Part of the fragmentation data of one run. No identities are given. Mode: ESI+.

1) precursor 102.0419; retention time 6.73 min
88.024:206,79.018:466,70.013:91,56.965:999

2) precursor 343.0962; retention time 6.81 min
320.080:253,302.069:288,297.064:999,279.053:565,276.090:186,271.085:372,253.074:843,235.063:93,
220.028:55,215.023:86,197.012:320,181.016:67,179.001:88,172.064:72,167.059:84,163.075:171,
149.048:417,147.033:152,131.038:215,129.022:112,105.034:279,56.965:771

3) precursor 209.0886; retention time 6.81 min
186.109:29,182.078:20,168.016:30,167.013:44,145.000:103,143.997:185,131.050:46,126.990:37,
125.986:125,107.085:28,103.055:36,102.971:142,95.086:30,93.071:23,91.055:43,85.963:143,
84.960:999,81.070:30,69.070:31,57.071:115,56.966:125,55.055:30

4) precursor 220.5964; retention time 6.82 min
215.022:67,202.018:19,200.046:18,197.012:274,186.036:31,179.001:93,174.985:22,172.064:28,
167.059:21,160.990:17,153.026:87,149.048:128,147.033:36,144.020:70,131.038:72,130.010:116,
129.022:44,121.005:60,91.055:20,90.977:137,57.071:999,56.965:609

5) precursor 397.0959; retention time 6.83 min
397.094:190,356.210:20,333.182:14,320.080:30,302.069:83,298.206:16,297.064:238,279.054:97,
276.089:53,271.086:61,253.075:186,248.002:18,235.063:19,197.012:63,167.059:18,149.049:82,
147.033:22,91.055:999,71.049:16,71.046:26,57.071:14,56.965:148

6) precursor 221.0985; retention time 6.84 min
221.096:30,215.022:84,197.012:291,186.035:26,179.001:87,174.985:33,172.065:28,167.059:28,
160.992:23,153.026:81,149.048:168,147.033:43,144.021:57,142.019:25,131.038:75,130.010:86,
129.022:58,121.004:53,90.977:189,58.074:65,57.071:999,56.966:709

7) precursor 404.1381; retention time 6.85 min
404.137:195,381.121:527,363.111:818,348.076:49,320.080:156,302.070:240,297.064:814,279.054:402,
276.090:186,271.084:421,253.074:999,241.002:145,235.064:124,215.022:143,197.012:426,179.001:142,
149.048:365,147.033:62,131.038:131,91.055:52,84.960:58,56.965:593

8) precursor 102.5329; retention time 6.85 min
88.023:168,79.018:378,70.013:78,56.966:999

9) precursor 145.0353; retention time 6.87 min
145.035:225,140.030:20,122.019:999,121.966:507,120.024:22,104.009:23,103.956:53,97.008:128,
84.960:17,80.993:11,78.998:48,62.930:236,60.987:37

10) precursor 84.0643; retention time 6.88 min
69.916:501,56.050:999

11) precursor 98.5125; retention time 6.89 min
87.084:14,70.066:28,57.045:29,56.966:999

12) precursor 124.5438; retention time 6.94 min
107.060:271,84.056:309,84.045:190,83.061:999

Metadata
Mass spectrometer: Q Exactive Plus
Preparation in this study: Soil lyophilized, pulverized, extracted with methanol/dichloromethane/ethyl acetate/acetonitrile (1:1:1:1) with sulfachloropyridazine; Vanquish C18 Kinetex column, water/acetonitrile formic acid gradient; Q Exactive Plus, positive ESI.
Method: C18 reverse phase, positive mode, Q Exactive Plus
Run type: pooled QC
Dataset: Universtiy of Oklahoma USA soils 2019
MassIVE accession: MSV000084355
